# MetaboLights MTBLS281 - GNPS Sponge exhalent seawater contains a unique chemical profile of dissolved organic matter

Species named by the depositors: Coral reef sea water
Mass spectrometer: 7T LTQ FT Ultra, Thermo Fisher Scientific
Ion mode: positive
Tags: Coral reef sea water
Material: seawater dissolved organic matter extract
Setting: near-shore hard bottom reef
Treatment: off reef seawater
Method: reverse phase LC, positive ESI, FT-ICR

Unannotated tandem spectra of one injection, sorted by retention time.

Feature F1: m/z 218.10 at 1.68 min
{"ms2": [[200.0656, 100], [167.9717, 47], [186.0328, 28], [176.8946, 21], [126.1014, 16], [201.0086, 12], [171.8833, 12], [190.1592, 11], [209.2185, 9], [176.1160, 8], [147.1820, 5], [159.0969, 5], [181.8622, 5], [187.0086, 5], [138.0244, 5], [174.0834, 5], [84.0047, 4], [157.9319, 4]]}

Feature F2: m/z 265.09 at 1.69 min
{"ms2": [[247.0311, 100], [219.0581, 22], [228.9764, 21], [256.0042, 14], [232.7405, 10], [223.8651, 9], [205.0442, 8], [247.8890, 8], [237.1736, 8], [211.0319, 8], [214.9000, 8], [206.9946, 6], [233.2625, 6], [167.0840, 6], [175.0846, 6], [114.8709, 5], [242.0630, 4], [239.1371, 4]]}

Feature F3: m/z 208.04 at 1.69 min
{"ms2": [[189.9779, 100], [180.0075, 21], [191.0968, 19], [165.9589, 14], [199.0957, 12], [167.0168, 11], [162.1118, 8], [163.8824, 8], [162.8981, 8], [126.0685, 6], [179.0812, 5], [165.0685, 5], [101.9979, 5], [176.0731, 4], [178.0545, 4], [189.1919, 4], [150.0342, 4], [118.1156, 4]]}

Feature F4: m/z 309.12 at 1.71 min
{"ms2": [[291.1184, 100], [290.3054, 37], [292.0895, 37], [263.0079, 33], [264.2327, 18], [278.0936, 14], [265.1423, 13], [272.9271, 13], [250.1733, 12], [248.9341, 11], [163.0598, 11], [266.2433, 10], [277.0164, 10], [254.8843, 10], [247.1522, 8], [278.7520, 8], [179.9526, 8], [219.1512, 7]]}

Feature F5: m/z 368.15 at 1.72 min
{"ms2": [[350.0551, 100], [331.9721, 37], [203.9610, 18], [349.1793, 14], [359.3006, 8], [351.1605, 7], [322.0253, 5], [222.0491, 4], [354.7634, 4], [325.2863, 3], [340.1960, 3]]}

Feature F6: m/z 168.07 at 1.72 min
{"ms2": [[125.9471, 100], [149.9076, 45], [139.9292, 16], [137.8581, 12], [123.9401, 11], [150.9234, 8], [98.0162, 5], [122.0283, 4], [111.9295, 4], [107.9528, 3]]}

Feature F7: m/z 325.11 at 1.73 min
{"ms2": [[268.1446, 100], [269.1054, 41], [306.9962, 27], [289.0849, 8], [308.1594, 6], [211.9451, 5], [316.0705, 4], [162.9836, 3]]}

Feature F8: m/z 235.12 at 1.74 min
{"ms2": [[217.0088, 100], [162.0668, 84], [165.9617, 81], [207.0391, 67], [109.8639, 55], [179.1265, 48], [193.8898, 26], [189.9913, 20], [218.0770, 15], [193.1432, 13], [188.9947, 13], [199.0079, 11], [137.9407, 9], [192.0852, 8], [174.9452, 8], [226.0845, 5], [150.1340, 5], [226.8203, 5]]}

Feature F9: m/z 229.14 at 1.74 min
{"ms2": [[210.9898, 100], [146.8682, 17], [212.0454, 14], [168.9689, 11], [183.0710, 10], [193.0219, 10], [129.0682, 8], [220.0082, 8], [167.1581, 7], [197.1051, 7], [170.1194, 6], [201.1077, 6], [124.0259, 5], [142.1326, 5], [188.0084, 5], [184.2045, 4], [197.9818, 3], [187.1372, 3]]}

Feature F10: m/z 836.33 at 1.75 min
{"ms2": [[818.1909, 100], [809.6707, 78], [792.4298, 63], [806.3796, 53], [444.0185, 31], [613.3286, 28], [800.7493, 26], [740.5793, 21], [679.9164, 21], [721.3991, 21], [674.2085, 21], [664.2833, 19], [398.8249, 18], [763.2338, 17], [819.2286, 15], [813.7644, 15], [773.2849, 15], [739.1646, 15]]}

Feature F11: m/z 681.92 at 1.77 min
{"ms2": [[663.2164, 100], [664.2621, 50], [646.2054, 27], [621.8762, 21], [583.3118, 21], [662.5398, 13], [602.2318, 13], [382.0027, 12], [563.9311, 12], [638.2852, 12], [666.9061, 12], [637.1307, 11], [609.2567, 11], [559.6745, 10], [592.1904, 10], [650.1212, 9], [669.2514, 9], [354.0515, 9]]}

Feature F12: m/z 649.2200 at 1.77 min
{"ms2": [[631.1218, 100], [613.1943, 46], [630.3062, 33], [640.4902, 32], [632.3179, 30], [639.5459, 28], [619.5725, 26], [566.9897, 24], [469.3440, 23], [618.7158, 20], [489.2977, 19], [551.1512, 19], [641.0173, 18], [588.1642, 18], [573.8313, 17], [602.9304, 16], [614.4066, 16], [589.3007, 16]]}

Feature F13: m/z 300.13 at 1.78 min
{"ms2": [[282.0594, 100], [264.9255, 36], [282.9494, 26], [290.8436, 24], [281.1733, 22], [255.1952, 20], [216.0036, 19], [240.0842, 16], [241.1331, 13], [268.1819, 12], [256.1749, 11], [264.0594, 10], [270.2187, 10], [229.0189, 8], [251.9366, 8], [272.0739, 8], [254.0832, 7], [271.1652, 7]]}

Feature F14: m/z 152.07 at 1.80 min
{"ms2": [[109.8442, 100], [110.9051, 39], [133.9552, 34], [123.9568, 21], [134.9584, 9], [96.0185, 6], [106.8926, 4], [125.1053, 4], [108.0718, 4], [130.9087, 4]]}

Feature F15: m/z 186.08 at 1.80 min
{"ms2": [[168.0042, 100], [144.0059, 29], [125.9167, 24], [153.9786, 18], [137.9039, 11], [139.9569, 11], [127.9405, 10], [158.0794, 8], [126.8547, 7], [169.0129, 7], [141.9524, 7], [129.9548, 5], [144.8207, 5], [156.0296, 4], [176.9492, 4], [98.0019, 4], [83.8959, 3], [114.0035, 3]]}

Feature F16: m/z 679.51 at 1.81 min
{"ms2": [[661.1678, 100], [662.1539, 77], [635.3269, 51], [670.2993, 48], [669.5909, 33], [605.6721, 31], [599.2068, 23], [632.1693, 22], [589.3940, 21], [617.9108, 20], [604.1016, 20], [647.7369, 19], [581.1280, 19], [633.0150, 18], [630.3103, 15], [614.6010, 14], [645.4818, 14], [658.6636, 14]]}

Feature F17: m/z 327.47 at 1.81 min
{"ms2": [[309.1326, 100], [310.1611, 83], [282.0336, 36], [268.1147, 21], [267.0978, 21], [291.0901, 21], [281.1236, 19], [283.1504, 19], [318.0424, 19], [251.1447, 14], [225.0098, 14], [300.1031, 13], [235.2531, 11], [255.1887, 11], [292.1111, 10], [298.8925, 9], [284.2732, 9], [263.0017, 9]]}

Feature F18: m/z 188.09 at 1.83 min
{"ms2": [[169.9790, 100], [128.0637, 27], [126.0389, 25], [145.9794, 22], [160.0165, 18], [142.0200, 17], [155.9556, 15], [83.9043, 12], [128.8988, 11], [111.0959, 8], [170.9494, 7], [144.1122, 6], [147.0164, 6], [152.0590, 5], [179.1859, 4], [143.0844, 4], [113.9713, 4], [110.0166, 3]]}

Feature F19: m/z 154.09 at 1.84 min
{"ms2": [[111.9609, 100], [135.9624, 49], [126.0242, 38], [95.0605, 10], [109.9452, 7], [136.9948, 7], [107.9835, 7], [121.9632, 5], [96.0003, 4], [111.0833, 4], [86.0060, 4], [112.9708, 4], [80.9471, 3]]}

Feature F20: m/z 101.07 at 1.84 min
{"ms2": [[82.9497, 100], [58.9164, 45], [72.9638, 14], [83.8775, 11], [73.9785, 5], [54.9922, 3]]}

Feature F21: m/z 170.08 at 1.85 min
{"ms2": [[151.9435, 100], [127.9956, 74], [109.9452, 21], [123.9413, 9], [141.9650, 9], [110.9426, 9], [153.0961, 5], [126.0154, 5], [137.9462, 4], [82.0446, 3]]}

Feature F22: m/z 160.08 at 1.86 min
{"ms2": [[141.9203, 100], [117.9392, 24], [128.0668, 13], [99.9839, 8], [142.9929, 6], [131.8808, 5], [114.0268, 5], [103.0305, 4], [124.0938, 3]]}

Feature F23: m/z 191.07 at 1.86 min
{"ms2": [[173.0071, 100], [163.0565, 73], [149.0121, 33], [144.9326, 18], [159.1218, 13], [108.9342, 12], [150.0248, 11], [135.0307, 11], [121.0691, 10], [174.1105, 8], [131.0117, 7], [132.0119, 6], [146.9111, 6], [162.1293, 5], [126.0592, 5], [161.1288, 4], [119.0263, 4], [175.8937, 3]]}

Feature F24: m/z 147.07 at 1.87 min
{"ms2": [[128.9630, 100], [87.0454, 22], [114.9138, 22], [119.0124, 18], [105.9949, 10], [130.0442, 10], [101.0690, 8], [105.1382, 5], [97.0114, 4], [76.9655, 4], [120.0118, 4]]}

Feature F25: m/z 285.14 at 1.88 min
{"ms2": [[270.0886, 100], [267.0316, 92], [239.1599, 56], [252.1665, 31], [225.1030, 19], [249.1411, 19], [226.1180, 17], [197.0876, 14], [253.1820, 13], [266.1305, 8], [257.1980, 8], [268.1383, 7], [227.0306, 7], [209.2533, 6], [239.9719, 5], [243.0268, 5], [223.1779, 5], [241.0572, 5]]}

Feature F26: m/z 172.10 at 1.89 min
{"ms2": [[154.0543, 100], [113.0485, 45], [130.0339, 23], [130.8881, 20], [112.0218, 17], [144.1190, 14], [125.9354, 13], [88.9115, 11], [89.9677, 9], [155.0517, 8], [95.1224, 6], [116.0717, 5], [84.1014, 5], [71.8887, 4], [96.0252, 4], [109.8990, 4], [136.1243, 4], [97.9842, 3]]}

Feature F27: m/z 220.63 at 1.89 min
{"ms2": [[201.9952, 100], [202.9710, 81], [192.0496, 36], [177.9911, 31], [174.9846, 28], [193.1047, 23], [179.0419, 23], [176.1195, 22], [177.0919, 16], [203.9366, 14], [161.0637, 14], [159.9007, 12], [138.9315, 12], [174.0282, 10], [189.0300, 10], [150.0574, 10], [110.9013, 9], [147.1215, 8]]}

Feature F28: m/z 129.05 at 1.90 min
{"ms2": [[110.9768, 100], [86.9420, 38], [96.9173, 35], [82.9198, 25], [100.9932, 20], [111.9833, 6], [70.9815, 5], [66.9701, 5], [68.8897, 4], [98.9178, 3], [83.9542, 3]]}

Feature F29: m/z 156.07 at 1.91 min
{"ms2": [[113.9359, 100], [137.9563, 53], [127.9555, 16], [110.0055, 15], [96.0808, 7], [57.9216, 6], [139.0212, 4], [124.0612, 4]]}

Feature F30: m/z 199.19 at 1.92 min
{"ms2": [[180.9779, 100], [139.0908, 25], [157.9224, 23], [163.0124, 20], [153.0465, 15], [157.0155, 9], [166.9326, 7], [171.0022, 7], [182.0986, 6], [121.1203, 5], [96.9780, 5], [141.1488, 5], [111.0812, 5], [124.8791, 4], [123.1374, 4], [84.1063, 4], [129.0146, 4], [81.0312, 4]]}
